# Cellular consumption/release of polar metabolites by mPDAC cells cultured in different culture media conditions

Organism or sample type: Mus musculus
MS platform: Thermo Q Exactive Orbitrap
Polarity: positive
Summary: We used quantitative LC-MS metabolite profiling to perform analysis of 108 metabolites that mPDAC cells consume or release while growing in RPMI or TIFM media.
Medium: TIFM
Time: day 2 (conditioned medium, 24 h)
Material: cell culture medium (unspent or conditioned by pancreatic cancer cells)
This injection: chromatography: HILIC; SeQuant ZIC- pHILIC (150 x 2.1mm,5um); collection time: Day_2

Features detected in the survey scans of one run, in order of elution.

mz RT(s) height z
508.365 460 4.7e4 -
152.945 460 4.6e4 -
99.431 460 4.1e4 -
356.219 461 5.3e5 1
329.175 461 4.1e5 -
145.098 461 1.6e5 -
202.043 461 1.4e5 -
130.093 461 1.4e5 -
638.059 461 1.1e5 -
335.015 461 1.0e5 -
135.103 461 7.9e4 -
339.177 461 7.5e4 -
197.556 461 6.0e4 -
128.709 461 5.8e4 -
224.263 461 5.1e4 -
184.731 461 5.0e4 -
89.217 461 4.4e4 -
119.329 461 4.2e4 -
144.102 462 5.5e5 -
76.094 462 2.8e5 -
294.600 462 2.5e5 2
250.115 462 2.4e5 -
455.422 462 1.9e5 1
162.051 462 1.9e5 -
204.107 462 1.9e5 -
212.087 462 1.7e5 -
315.159 462 1.7e5 -
159.512 462 1.5e5 -
341.175 462 1.5e5 -
433.242 462 1.3e5 -
411.286 462 9.9e4 -
215.103 462 9.6e4 -
553.805 462 9.4e4 -
273.101 462 8.4e4 -
326.197 462 6.9e4 -
172.110 462 6.8e4 -
196.081 462 6.7e4 -
401.888 462 6.6e4 -
180.045 462 6.5e4 -
283.166 462 6.4e4 -
216.124 462 6.1e4 -
192.160 462 5.8e4 -
503.407 462 5.5e4 -
158.611 462 4.3e4 -
119.084 463 5.0e5 -
212.106 463 2.4e5 -
212.105 463 2.1e5 -
196.064 463 2.0e5 -
265.102 463 1.8e5 -
132.077 463 1.5e5 -
166.073 463 1.4e5 -
254.125 463 1.1e5 -
84.064 463 8.8e4 -
96.081 463 8.0e4 -
144.066 463 7.9e4 -
246.134 463 7.8e4 -
355.092 463 6.7e4 -
253.123 463 6.6e4 -
176.129 463 5.9e4 -
301.951 463 4.9e4 -
158.154 464 7.8e5 1
118.093 464 2.1e5 -
212.085 464 2.0e5 -
160.097 464 1.7e5 -
216.050 464 1.1e5 -
215.095 464 1.0e5 -
199.145 464 1.0e5 -
149.024 464 8.9e4 -
243.120 464 8.6e4 -
292.118 464 8.4e4 -
168.070 464 7.6e4 -
335.006 464 7.0e4 -
190.050 464 6.7e4 -
174.149 464 6.5e4 -
680.480 464 5.9e4 -
268.105 464 5.9e4 -
183.078 464 4.6e4 -
118.098 466 2.2e5 -
300.244 466 1.5e5 -
224.129 466 1.1e5 -
89.079 466 7.3e4 -
174.113 466 6.3e4 -
234.135 466 5.2e4 -
211.170 466 4.9e4 -
153.041 467 1.7e5 -
321.915 467 4.8e4 -
224.114 468 2.9e5 -
175.023 468 2.8e5 -
104.075 468 9.5e4 -
172.072 468 6.7e4 -
276.145 468 4.8e4 -
152.102 469 3.6e5 -
90.055 469 6.2e4 -
127.051 470 1.7e5 -
201.088 470 1.3e5 -
104.107 470 1.1e5 -
203.022 470 1.1e5 -
134.091 470 8.2e4 -
238.032 470 6.9e4 -
174.097 470 5.7e4 -
231.125 470 5.6e4 -
173.093 470 5.1e4 -
147.081 470 4.6e4 -
132.068 472 2.9e5 -
195.122 472 2.4e5 -
175.072 472 1.8e5 -
197.005 472 1.3e5 -
185.012 472 7.5e4 -
197.054 472 7.3e4 -
180.102 472 7.0e4 -
199.170 472 6.0e4 -
117.066 472 5.4e4 -
284.100 473 8.5e5 -
306.082 473 3.5e5 -
216.099 473 2.8e5 -
163.108 473 1.0e5 -
225.124 473 7.8e4 -
136.097 473 7.3e4 -
212.140 474 4.8e5 -
128.954 474 3.8e5 -
169.134 474 2.9e5 -
226.149 474 2.8e5 -
122.092 474 2.7e5 -
257.125 474 1.9e5 -
322.911 474 1.5e5 -
217.119 474 1.1e5 -
246.243 474 1.0e5 -
400.888 475 3.2e5 -
165.105 475 2.8e5 -
159.508 475 2.3e5 -
116.044 475 1.7e5 -
131.163 475 1.2e5 -
116.104 476 4.8e5 -
148.097 476 4.3e5 -
341.050 476 1.6e5 -
121.082 478 6.8e5 -
121.099 478 6.5e5 -
182.112 478 5.4e5 -
424.006 478 4.0e5 -
194.049 478 3.7e5 -
354.203 478 3.6e5 -
347.108 478 1.2e5 -
121.081 479 9.5e5 -
99.056 479 4.7e5 -
116.103 479 3.9e5 -
116.093 479 3.3e5 -
160.035 479 2.8e5 -
136.107 479 2.7e5 -
159.571 479 2.3e5 -
159.453 479 2.0e5 -
453.406 479 1.9e5 -
359.220 479 1.9e5 -
150.113 479 1.8e5 -
139.018 479 1.8e5 -
168.776 479 1.5e5 -
97.534 479 1.5e5 -
394.353 479 1.4e5 -
245.196 479 1.4e5 -
264.963 479 1.3e5 -
85.213 479 1.0e5 -
241.168 480 8.0e5 -
142.134 480 2.7e5 -
159.450 480 2.3e5 -
294.446 480 2.0e5 -
250.889 480 1.9e5 -
865.326 480 1.9e5 -
360.172 480 1.6e5 -
211.764 480 1.6e5 -
237.908 480 1.6e5 -
98.842 480 1.6e5 -
235.148 480 1.6e5 -
162.562 480 1.6e5 -
232.649 480 1.6e5 -
92.482 480 1.5e5 -
144.157 480 1.4e5 -
200.059 480 1.3e5 -
115.123 480 1.3e5 -
88.772 480 1.2e5 -
86.420 480 1.2e5 -
108.151 480 1.2e5 -
85.261 480 1.1e5 -
72.699 480 1.1e5 -
75.486 480 1.0e5 -
333.170 481 6.1e5 -
423.993 481 5.4e5 -
159.510 481 4.7e5 -
865.316 481 2.7e5 -
283.123 481 2.6e5 -
221.040 481 2.1e5 -
111.360 481 2.0e5 -
115.618 481 2.0e5 -
350.414 481 2.0e5 -
188.444 481 1.9e5 -
216.328 481 1.8e5 -
320.608 481 1.6e5 -
73.075 481 1.5e5 -
93.019 481 1.4e5 -
158.611 481 1.3e5 -
86.032 481 1.3e5 -
81.563 481 1.3e5 -
